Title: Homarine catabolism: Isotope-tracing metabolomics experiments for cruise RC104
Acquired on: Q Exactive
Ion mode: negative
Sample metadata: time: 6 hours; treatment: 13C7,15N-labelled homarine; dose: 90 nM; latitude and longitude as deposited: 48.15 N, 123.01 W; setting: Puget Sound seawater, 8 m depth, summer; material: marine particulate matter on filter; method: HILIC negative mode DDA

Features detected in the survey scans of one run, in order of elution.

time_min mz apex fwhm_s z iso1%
14.67 226.0541 1.1e5 18 - -
14.69 96.9588 7.0e8 17 1 0
14.69 194.9269 9.8e7 15 1 0
14.69 292.8951 1.1e6 11 - -
14.69 97.9630 1.0e6 14 - -
14.69 302.0282 3.3e5 3 - -
14.69 198.9186 2.2e5 11 - -
14.71 176.9162 1.3e6 15 - -
14.71 435.9203 3.4e5 12 - -
14.71 213.0717 1.7e5 46 - -
14.72 96.9649 3.0e6 15 - -
14.72 96.9764 1.2e6 10 - -
14.72 330.8419 1.2e6 17 - -
14.72 216.9091 1.2e6 19 - -
14.72 106.0399 1.1e6 4 - -
14.72 83.0239 5.9e5 6 - -
14.72 194.9442 3.1e5 10 - -
14.72 314.8771 2.9e5 11 - -
14.72 213.0744 2.9e5 211 - -
14.72 75.0075 2.2e5 12 - -
14.72 428.8093 2.1e5 12 - -
14.72 505.8558 1.4e5 6 - -
14.72 194.9773 1.2e5 17 - -
14.74 61.0007 7.5e5 19 - -
14.74 97.0475 4.1e5 9 - -
14.74 61.0361 2.6e5 9 - -
14.74 214.0793 2.3e5 31 - -
14.74 174.9367 2.0e5 28 - -
14.74 138.9366 1.6e5 15 - -
14.74 178.9120 1.5e5 14 - -
14.76 96.9414 8.5e5 9 - -
14.76 96.9440 4.4e5 6 - -
14.76 100.9588 3.2e5 16 - -
14.76 214.0814 1.9e5 40 - -
14.76 205.1594 1.8e5 32 - -
14.76 96.9800 1.3e5 17 - -
14.78 98.9631 4.4e6 10 - -
14.78 96.7132 7.5e5 16 - -
14.78 96.9739 5.0e5 15 - -
14.78 97.0479 2.1e5 17 - -
